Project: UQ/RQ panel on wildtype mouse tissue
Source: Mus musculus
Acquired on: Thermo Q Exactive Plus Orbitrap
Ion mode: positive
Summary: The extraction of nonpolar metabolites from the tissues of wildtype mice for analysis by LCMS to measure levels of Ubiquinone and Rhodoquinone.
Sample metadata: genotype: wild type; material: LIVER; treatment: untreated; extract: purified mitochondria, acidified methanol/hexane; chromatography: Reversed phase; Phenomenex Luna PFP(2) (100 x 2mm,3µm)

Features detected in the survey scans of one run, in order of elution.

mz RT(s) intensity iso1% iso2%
929.764 659 2.0e4 - -
772.443 659 3.3e4 - -
775.574 659 1.9e4 - -
868.476 659 1.7e4 - -
820.447 660 4.2e4 58 -
862.513 660 3.2e4 - -
912.550 660 2.7e4 49 -
758.231 660 2.4e4 - -
822.454 660 5.9e4 - -
944.487 660 5.6e4 90 44
824.456 660 3.2e4 - -
797.444 660 2.1e4 - -
874.501 660 1.7e4 - -
884.522 661 2.6e4 - -
798.446 661 2.6e4 - -
863.520 661 2.2e4 - -
850.494 661 2.0e4 - -
868.454 661 1.8e4 - -
929.781 661 1.8e4 - -
773.444 661 2.4e4 - -
892.449 661 2.2e4 - -
908.514 661 1.8e4 - -
861.527 661 3.1e4 - -
893.472 661 2.1e4 73 -
832.257 661 2.0e4 - -
852.563 661 1.8e4 - -
823.451 661 3.1e4 - -
862.510 661 3.2e4 - -
840.570 661 1.8e4 - -
821.437 662 1.9e4 - -
856.580 662 1.7e4 - -
881.508 662 2.2e4 - -
863.528 663 2.1e4 - -
862.520 663 2.1e4 - -
912.552 663 2.3e4 - -
824.458 664 2.5e4 - -
829.548 664 1.7e4 - -
832.258 664 2.0e4 - -
763.603 664 2.9e4 - -
829.555 665 2.0e4 - -
850.495 665 1.8e4 - -
907.600 665 2.3e4 - -
840.582 665 1.9e4 - -
882.505 665 1.9e4 - -
928.763 665 3.5e4 - -
862.532 665 2.1e4 68 -
824.447 665 2.1e4 - -
928.776 665 3.2e4 - -
774.585 666 3.6e4 - -
861.514 666 2.7e4 - -
931.521 666 1.8e4 - -
795.579 666 1.7e4 - -
912.565 666 2.1e4 - -
874.503 666 2.0e4 - -
881.506 666 2.2e4 - -
884.533 666 2.1e4 - -
874.487 667 2.4e4 - -
927.519 667 2.3e4 - -
816.559 667 2.1e4 - -
800.478 667 1.8e4 - -
861.523 668 3.3e4 - -
856.601 668 2.4e4 - -
816.575 668 2.2e4 - -
897.491 668 1.8e4 - -
774.569 668 3.2e4 - -
844.540 668 2.3e4 - -
908.518 668 1.6e4 - -
763.498 668 1.6e4 - -
763.598 669 2.5e4 - -
840.581 669 2.2e4 - -
852.558 669 1.8e4 - -
686.201 669 2.4e4 - -
775.561 669 1.6e4 - -
850.475 669 3.1e4 - -
907.599 670 2.6e4 - -
862.543 670 2.0e4 - -
816.573 670 2.3e4 53 -
881.513 670 1.8e4 - -
929.764 670 1.8e4 - -
931.529 670 1.7e4 - -
912.564 671 2.1e4 - -
802.480 671 1.6e4 - -
774.583 671 3.8e4 - -
805.556 671 1.8e4 - -
907.599 671 2.6e4 - -
870.564 671 1.7e4 - -
856.575 672 1.9e4 - -
928.762 672 3.0e4 - -
912.547 672 2.0e4 - -
736.574 672 1.7e4 - -
804.549 672 2.8e4 52 -
763.498 672 1.7e4 - -
879.589 672 2.1e4 - -
832.246 673 2.0e4 - -
907.629 673 2.4e4 - -
820.591 673 2.0e4 - -
929.761 673 1.8e4 - -
816.572 673 2.1e4 - -
907.599 673 2.4e4 - -
928.760 674 2.9e4 - -
927.527 674 2.1e4 - -
858.513 674 3.7e4 - -
840.582 674 1.9e4 - -
928.775 675 3.2e4 - -
912.564 675 2.3e4 - -
856.599 675 2.4e4 - -
866.450 675 2.0e4 - -
862.539 675 1.9e4 - -
814.684 675 2.3e4 - -
874.484 675 2.3e4 - -
883.516 675 2.2e4 - -
929.773 676 2.1e4 36 -
879.575 676 1.6e4 - -
927.518 676 1.9e4 - -
939.472 676 1.7e4 - -
805.566 677 1.8e4 - -
852.574 677 1.8e4 - -
928.764 677 2.9e4 - -
856.600 677 2.4e4 - -
880.585 677 1.7e4 - -
816.576 677 1.9e4 - -
931.523 677 1.7e4 - -
840.568 677 1.7e4 - -
774.588 677 3.7e4 - -
850.495 677 2.4e4 - -
860.634 677 1.7e4 - -
864.590 677 1.6e4 - -
907.599 678 2.8e4 - -
929.774 678 2.0e4 - -
850.497 679 2.3e4 - -
862.537 679 2.0e4 - -
882.504 679 2.0e4 - -
832.244 679 1.8e4 - -
820.590 679 1.9e4 - -
879.591 679 1.7e4 - -
881.501 680 2.1e4 - -
850.477 680 2.4e4 - -
832.257 680 1.9e4 - -
874.504 681 1.7e4 - -
882.494 681 2.1e4 - -
879.577 681 1.7e4 - -
804.567 681 3.6e4 - -
789.651 681 3.4e4 - -
863.558 681 1.7e4 - -
820.598 681 1.7e4 - -
874.506 682 1.6e4 - -
850.474 682 2.3e4 - -
907.598 683 3.1e4 - -
879.593 683 1.7e4 - -
832.245 683 2.0e4 - -
805.564 683 2.0e4 - -
829.556 684 1.8e4 - -
860.495 684 3.7e4 - -
929.761 684 2.2e4 - -
912.550 684 2.0e4 - -
881.504 684 1.9e4 - -
774.596 684 3.7e4 - -
820.597 684 1.8e4 - -
856.600 685 2.8e4 - -
879.587 685 1.8e4 - -
860.635 686 1.6e4 - -
882.499 686 2.2e4 - -
907.627 687 3.2e4 - -
881.497 687 1.6e4 - -
928.757 687 2.8e4 67 -
879.586 687 2.0e4 - -
856.574 687 2.2e4 - -
900.544 687 1.6e4 - -
850.474 689 2.4e4 - -
862.545 689 1.7e4 - -
